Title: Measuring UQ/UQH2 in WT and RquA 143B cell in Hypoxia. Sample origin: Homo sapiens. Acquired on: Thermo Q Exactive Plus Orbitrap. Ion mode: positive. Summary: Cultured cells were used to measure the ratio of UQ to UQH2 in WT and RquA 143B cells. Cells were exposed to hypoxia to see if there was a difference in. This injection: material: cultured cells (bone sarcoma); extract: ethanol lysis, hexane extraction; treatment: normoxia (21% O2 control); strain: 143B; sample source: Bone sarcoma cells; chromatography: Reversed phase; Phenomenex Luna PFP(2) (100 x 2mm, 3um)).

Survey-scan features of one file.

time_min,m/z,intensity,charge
3.33,852.691,7.3e4,-
3.33,758.203,5.4e4,-
3.33,816.587,1.2e5,-
3.33,840.642,6.7e4,-
3.33,793.065,4.9e4,-
3.33,792.063,4.2e4,-
3.33,600.609,5.0e4,-
3.34,804.554,8.8e4,-
3.34,846.622,7.2e4,-
3.34,841.723,6.7e4,-
3.34,764.614,1.9e5,-
3.34,605.545,1.5e5,-
3.34,863.650,8.7e4,-
3.34,904.587,7.6e4,-
3.34,852.676,6.8e4,-
3.34,858.602,5.5e4,-
3.34,876.548,5.0e4,-
3.34,780.051,5.0e4,-
3.34,816.596,1.3e5,-
3.35,801.671,1.2e5,-
3.35,848.646,8.3e4,-
3.35,751.543,6.8e4,-
3.35,795.059,4.2e4,-
3.35,859.488,3.9e4,-
3.35,861.497,4.4e4,-
3.36,647.456,1.1e5,-
3.36,778.048,4.3e4,-
3.37,886.519,4.0e4,-
3.37,846.611,7.6e4,-
3.37,805.562,5.7e4,-
3.37,761.300,5.2e4,-
3.37,848.674,8.2e4,-
3.37,829.689,6.0e4,-
3.37,828.673,4.6e4,-
3.37,848.649,6.7e4,-
3.37,751.553,5.2e4,-
3.37,884.616,4.5e4,-
3.37,874.542,4.3e4,-
3.37,792.070,4.3e4,-
3.38,765.535,6.3e4,-
3.38,759.029,4.5e4,-
3.38,847.620,4.4e4,-
3.38,902.560,4.0e4,-
3.38,781.045,4.3e4,-
3.38,764.595,1.1e5,-
3.38,865.641,6.5e4,-
3.39,816.590,1.3e5,-
3.39,804.562,6.5e4,-
3.39,761.300,4.8e4,-
3.39,861.494,4.1e4,-
3.40,631.624,1.3e5,-
3.40,601.520,8.8e4,-
3.40,841.703,6.0e4,-
3.41,892.676,5.9e4,-
3.41,737.568,4.5e4,-
3.41,771.059,4.3e4,-
3.41,840.650,7.9e4,-
3.41,804.561,7.5e4,-
3.41,884.616,4.1e4,-
3.41,852.677,7.9e4,-
3.41,839.642,7.6e4,-
3.41,858.601,5.0e4,-
3.41,857.574,4.4e4,-
3.41,777.545,1.0e5,-
3.42,606.552,7.2e4,-
3.42,886.529,5.1e4,-
3.42,774.037,4.0e4,-
3.42,792.062,4.2e4,-
3.42,664.532,5.2e4,-
3.42,853.676,4.6e4,-
3.43,751.552,5.3e4,-
3.43,849.653,4.6e4,-
3.43,804.553,8.4e4,-
3.43,840.661,7.0e4,-
3.43,777.634,5.8e4,-
3.43,876.550,4.8e4,-
3.43,844.533,4.7e4,-
3.43,745.039,4.4e4,-
3.43,793.067,4.7e4,-
3.43,847.624,4.5e4,-
3.43,848.649,7.2e4,-
3.44,647.458,8.2e4,-
3.44,731.571,9.8e4,-
3.44,839.644,6.6e4,-
3.44,843.690,7.5e4,-
3.44,780.050,4.3e4,-
3.45,761.299,4.3e4,-
3.45,664.539,4.2e4,-
3.45,795.055,5.5e4,-
3.45,860.505,5.4e4,-
3.45,737.567,6.1e4,-
3.45,765.547,5.3e4,-
3.45,849.656,4.9e4,-
3.46,664.448,6.9e4,-
3.46,771.055,4.0e4,-
3.46,678.536,7.8e4,-
3.46,604.531,4.2e4,-
3.46,843.689,8.4e4,-
3.46,846.617,9.5e4,-
3.47,846.622,8.0e4,-
